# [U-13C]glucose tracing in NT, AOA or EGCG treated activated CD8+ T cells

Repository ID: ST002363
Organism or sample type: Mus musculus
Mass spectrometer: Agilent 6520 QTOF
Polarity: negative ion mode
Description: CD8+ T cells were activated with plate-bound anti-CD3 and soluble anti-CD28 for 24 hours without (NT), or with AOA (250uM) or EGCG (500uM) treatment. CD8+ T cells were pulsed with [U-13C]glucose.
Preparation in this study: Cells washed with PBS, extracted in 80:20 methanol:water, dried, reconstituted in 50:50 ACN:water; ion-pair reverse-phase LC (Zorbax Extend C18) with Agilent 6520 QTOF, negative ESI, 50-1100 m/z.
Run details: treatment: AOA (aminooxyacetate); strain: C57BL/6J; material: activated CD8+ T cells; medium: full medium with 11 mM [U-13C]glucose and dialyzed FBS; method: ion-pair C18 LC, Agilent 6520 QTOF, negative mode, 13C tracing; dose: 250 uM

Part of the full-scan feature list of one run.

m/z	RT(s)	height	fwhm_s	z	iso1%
1167.302	371	2.6e3	12	1	24
1201.793	371	2.5e3	9	-	-
114.990	371	2.0e3	21	-	-
1031.823	371	2.0e3	10	-	-
1178.125	371	1.8e3	8	-	-
1507.234	371	1.5e3	8	1	33
1303.771	371	1.3e3	9	-	-
963.334	371	3.7e3	9	-	-
1031.323	371	3.2e3	10	1	22
1065.315	371	3.2e3	10	2	104
386.939	371	2.1e3	19	-	-
1405.248	371	2.1e3	9	-	-
1223.450	371	2.0e3	7	1	31
1405.754	371	1.7e3	8	1	26
895.347	371	4.1e3	10	2	54
929.339	371	4.1e3	10	-	-
1439.248	371	1.9e3	9	-	-
1359.424	371	1.6e3	8	-	-
1337.092	371	1.4e3	6	-	-
1223.788	371	1.3e3	10	1	41
794.865	371	2.7e3	11	-	-
726.878	371	2.5e3	11	-	-
1371.260	371	2.2e3	8	-	-
1155.464	371	1.6e3	8	-	-
1382.088	372	1.4e3	8	-	-
1473.066	372	1.3e3	5	-	-
793.364	372	4.1e3	10	1	18
454.928	372	2.6e3	19	-	-
1269.779	372	2.3e3	9	1	32
1337.261	372	2.2e3	8	-	-
1302.770	372	4.3e3	10	-	-
861.351	372	4.1e3	9	-	-
1472.739	372	3.6e3	10	1	37
1099.311	372	3.2e3	10	-	-
963.835	372	1.9e3	9	-	-
1450.074	372	1.2e3	7	-	-
1133.804	372	2.9e3	9	-	-
1303.272	372	2.2e3	9	1	30
1314.101	372	1.7e3	8	1	32
1473.240	372	1.4e3	4	2	93
1427.414	372	1.3e3	7	-	-
827.859	373	2.3e3	10	-	-
1371.761	373	1.4e3	8	-	-
1506.732	373	2.2e3	9	-	-
1155.800	373	1.3e3	8	-	-
1246.113	373	2.0e3	8	-	-
1269.430	373	1.3e3	8	-	-
1370.758	373	3.8e3	10	-	-
1574.718	373	1.5e3	9	-	-
1473.734	373	1.4e3	1	1	34
1337.416	373	1.3e3	3	-	-
1291.440	374	1.8e3	8	-	-
1269.103	374	1.7e3	9	-	-
1303.792	375	1.4e3	1	-	-
725.369	375	1.2e3	2	-	-
1201.308	375	2.6e3	1	-	-
1439.266	375	1.7e3	1	-	-
963.355	375	3.2e3	4	-	-
861.375	375	3.5e3	3	-	-
1065.337	375	2.9e3	3	-	-
1473.790	376	1.4e3	3	-	-
1133.859	376	3.7e3	2	-	-
1235.825	376	1.3e3	2	-	-
1065.875	376	4.5e3	2	-	-
1269.830	376	2.4e3	2	-	-
1031.867	376	1.8e3	2	-	-
963.878	376	1.7e3	2	-	-
1167.846	376	1.3e3	2	2	74
1066.917	376	1.7e3	1	1	42
522.978	376	1.6e3	2	1	44
783.894	376	1.4e3	2	-	-
250.029	376	3.4e3	2	-	-
114.055	376	1.9e3	3	-	-
715.909	376	1.4e3	1	-	-
647.925	376	1.3e3	2	-	-
726.952	377	1.9e3	2	1	60
851.886	377	1.6e3	2	-	-
919.871	377	1.4e3	2	-	-
1202.890	377	1.4e3	2	-	-
955.973	377	1.6e3	3	1	37
890.359	377	1.2e3	2	-	-
1033.988	378	4.4e3	5	-	-
1161.780	378	1.3e3	2	-	-
861.354	379	3.6e3	3	-	-
1065.315	379	2.6e3	2	-	-
1269.274	379	1.9e3	3	2	100
1371.265	379	1.6e3	4	1	42
1506.729	379	1.3e3	2	1	44
1127.790	379	1.2e3	3	-	-
1166.794	379	4.5e3	3	1	27
1336.762	379	4.1e3	2	1	43
1404.749	379	3.3e3	2	-	-
1302.769	379	3.1e3	3	-	-
1370.758	379	2.5e3	3	-	-
1099.311	379	2.4e3	3	-	-
1167.299	379	2.3e3	3	-	-
759.369	379	2.3e3	3	-	-
1201.300	379	2.2e3	2	-	-
1472.740	379	2.1e3	3	-	-
1303.270	379	1.8e3	2	1	29
1540.726	379	1.5e3	3	1	61
1439.264	379	1.3e3	2	-	-
1234.782	379	3.5e3	3	1	40
997.826	379	3.3e3	3	1	34
1031.334	379	3.1e3	6	-	-
827.360	379	2.9e3	3	2	58
1133.299	379	2.4e3	2	2	106
1438.747	379	2.0e3	3	-	-
1439.238	379	1.3e3	2	1	39
1223.450	379	1.3e3	2	-	-
963.332	380	3.4e3	2	-	-
793.362	380	3.1e3	2	-	-
1172.301	380	3.2e3	3	1	31
1206.299	380	2.7e3	2	1	40
1308.280	380	2.2e3	2	1	39
1546.237	380	1.4e3	2	1	41
1444.757	380	1.3e3	2	-	-
1104.315	380	3.6e3	2	1	29
1138.309	380	3.2e3	2	1	33
1240.293	380	2.4e3	2	1	36
1483.757	380	2.1e3	2	-	-
1410.258	380	1.9e3	2	-	-
250.965	380	1.8e3	6	-	-
1036.829	380	1.8e3	3	2	69
1206.798	380	1.5e3	2	-	-
1274.789	380	1.5e3	2	-	-
1240.793	380	1.5e3	2	1	44
1308.780	380	1.3e3	2	-	-
1478.751	380	1.3e3	2	-	-
1512.239	380	1.3e3	2	1	55
1036.327	381	4.4e3	2	1	29
1002.335	381	4.2e3	2	1	28
1070.325	381	3.5e3	2	1	37
1274.283	381	2.2e3	2	1	40
1342.275	381	2.2e3	2	1	43
968.843	381	2.1e3	2	2	61
1376.263	381	2.0e3	2	1	38
1444.256	381	1.7e3	2	1	44
1172.806	381	1.6e3	2	1	31
1104.815	381	1.6e3	3	2	68
1138.814	381	1.5e3	2	2	69
1478.248	381	1.5e3	2	1	55
832.867	381	1.4e3	2	2	64
866.359	381	4.4e3	2	1	22
832.366	381	4.3e3	2	1	22
1279.796	381	3.6e3	2	1	41
1347.782	381	3.0e3	2	1	41
1415.770	381	2.4e3	2	1	41
1177.813	381	2.4e3	1	-	-
934.849	381	2.2e3	2	2	62
1002.838	381	1.9e3	2	2	62
1070.825	381	1.8e3	2	2	72
900.853	381	1.8e3	3	2	84
1551.745	381	1.6e3	2	1	51
866.863	381	1.6e3	3	2	62
1517.754	381	1.4e3	1	1	54
1449.765	381	1.3e3	2	-	-
973.853	381	3.1e3	2	1	29
798.372	381	2.8e3	2	-	-
1041.840	381	2.3e3	2	1	41
905.865	381	2.3e3	3	-	-
1109.827	381	2.1e3	2	-	-
1245.802	381	1.8e3	2	1	49
1008.345	381	1.4e3	2	2	156
1381.781	381	1.3e3	2	-	-
940.359	381	1.2e3	2	-	-
1222.827	381	2.8e3	2	1	41
1358.802	381	1.9e3	2	1	43
1115.338	381	1.6e3	2	1	32
1426.786	381	1.4e3	2	-	-
1013.356	381	1.4e3	2	-	-
1285.305	381	1.3e3	2	-	-
1149.332	381	1.3e3	2	2	74
1217.321	381	1.3e3	2	2	73
1494.780	381	1.3e3	2	-	-
1183.326	381	1.3e3	2	-	-
1076.334	381	1.2e3	2	2	165
1086.854	382	4.0e3	2	1	31
1154.840	382	3.2e3	2	1	33
1290.815	382	2.4e3	2	1	33
1081.338	382	1.8e3	1	-	-
979.365	382	1.8e3	2	-	-
1047.350	382	1.7e3	2	1	49
945.371	382	1.4e3	2	1	34
1029.884	382	2.7e3	2	-	-
1045.008	382	2.6e3	3	1	21
1097.872	382	2.1e3	2	-	-
1165.860	382	1.7e3	2	-	-
1233.848	382	1.5e3	2	1	52
1301.835	382	1.4e3	2	1	45
816.903	382	1.3e3	2	-	-
825.923	382	3.6e3	1	-	-
893.912	382	3.4e3	1	-	-
757.936	382	3.1e3	1	-	-
961.899	382	3.0e3	1	-	-
689.949	382	2.8e3	1	-	-
621.963	382	2.6e3	1	-	-
485.987	382	2.0e3	1	-	-
110.985	382	1.5e3	2	-	-
972.917	382	1.3e3	1	-	-
